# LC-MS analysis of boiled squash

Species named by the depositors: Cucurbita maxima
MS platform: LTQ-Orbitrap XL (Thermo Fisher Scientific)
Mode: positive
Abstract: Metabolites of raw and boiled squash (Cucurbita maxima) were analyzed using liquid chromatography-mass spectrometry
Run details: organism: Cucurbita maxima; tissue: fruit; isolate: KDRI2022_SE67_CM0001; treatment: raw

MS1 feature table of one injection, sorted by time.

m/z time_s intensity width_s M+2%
116.071 388 2.6e7 8 -
388.181 388 1.2e7 13 1
342.139 388 1.9e6 10 -
138.055 388 1.1e6 5 -
649.219 388 9.4e5 9 5
458.187 390 3.9e6 8 2
160.097 390 2.5e6 8 27
127.039 390 1.9e6 12 -
144.066 390 7.5e5 5 -
173.092 392 9.0e6 4 -
161.092 393 4.4e7 6 1
503.208 393 5.7e6 9 3
162.095 393 2.8e6 7 -
677.261 393 8.6e5 16 5
138.055 394 5.7e7 6 1
322.150 394 8.7e5 7 -
173.092 396 1.1e7 7 1
857.325 396 5.2e6 10 9
515.208 396 4.1e6 12 3
187.108 396 1.3e6 7 -
138.055 397 1.5e8 7 -
139.058 397 1.1e7 4 -
205.118 397 5.1e6 6 -
275.103 397 1.7e6 7 -
222.097 399 4.6e6 9 1
153.076 399 1.8e6 7 2
139.058 400 9.2e6 6 -
302.144 400 2.2e6 8 -
285.118 400 1.5e6 9 -
123.065 400 1.4e6 9 -
315.128 400 1.2e6 7 -
330.176 400 9.3e5 7 -
143.081 403 1.3e6 8 -
587.229 403 1.2e6 8 -
543.132 403 8.0e5 9 -
522.203 405 2.2e6 9 3
242.087 408 9.2e5 16 -
263.016 408 7.6e5 16 5
130.086 408 7.5e5 8 -
138.055 410 7.8e6 8 -
330.139 410 1.4e6 9 -
605.204 410 8.7e5 8 -
162.112 410 7.7e5 8 -
175.108 411 1.1e7 5 1
263.087 411 1.9e6 8 -
517.224 413 7.8e5 6 -
272.088 414 1.6e6 6 -
238.038 414 1.5e6 8 3
131.118 414 1.1e6 8 -
147.065 414 6.9e5 5 -
249.037 417 2.1e6 8 7
129.055 417 1.8e6 8 -
258.108 417 7.7e5 6 -
230.113 419 1.9e7 6 -
144.102 419 6.7e6 8 -
193.071 419 6.2e6 8 -
228.108 419 1.7e6 8 8
256.139 419 7.7e5 8 -
238.092 421 4.0e6 8 1
220.082 421 1.4e6 8 -
176.103 422 2.3e7 6 -
219.097 422 2.4e6 6 -
205.118 422 1.5e6 6 -
256.081 424 3.7e7 6 1
305.109 424 1.3e7 4 -
146.118 424 9.5e6 4 -
291.130 424 6.8e6 6 -
331.088 424 5.7e6 7 -
177.039 424 4.0e6 7 -
612.250 424 3.2e6 4 -
174.076 424 3.0e6 4 -
664.116 424 2.7e6 6 -
124.039 424 2.7e6 6 -
189.123 424 2.5e6 4 -
286.150 424 2.3e6 7 -
146.092 424 1.9e6 4 -
118.086 424 1.8e6 8 -
520.166 424 1.7e6 4 -
674.215 424 1.6e6 4 -
302.135 424 1.3e6 6 -
348.070 424 1.3e6 4 -
332.562 424 1.2e6 7 -
219.134 424 1.1e6 6 -
356.119 424 1.0e6 6 -
592.245 424 8.5e5 6 -
162.076 424 8.4e5 6 -
107.070 424 8.2e5 4 -
132.102 424 6.9e5 6 -
130.086 425 7.0e7 6 -
344.134 425 1.2e7 6 -
307.083 425 9.1e6 6 -
190.119 425 8.9e6 4 -
306.093 425 5.5e6 6 -
332.134 425 4.7e6 6 -
613.159 425 2.6e6 6 -
269.123 425 1.8e6 6 -
182.081 425 1.7e6 6 -
314.181 425 1.2e6 6 -
278.123 425 1.1e6 6 -
192.087 425 1.1e6 6 -
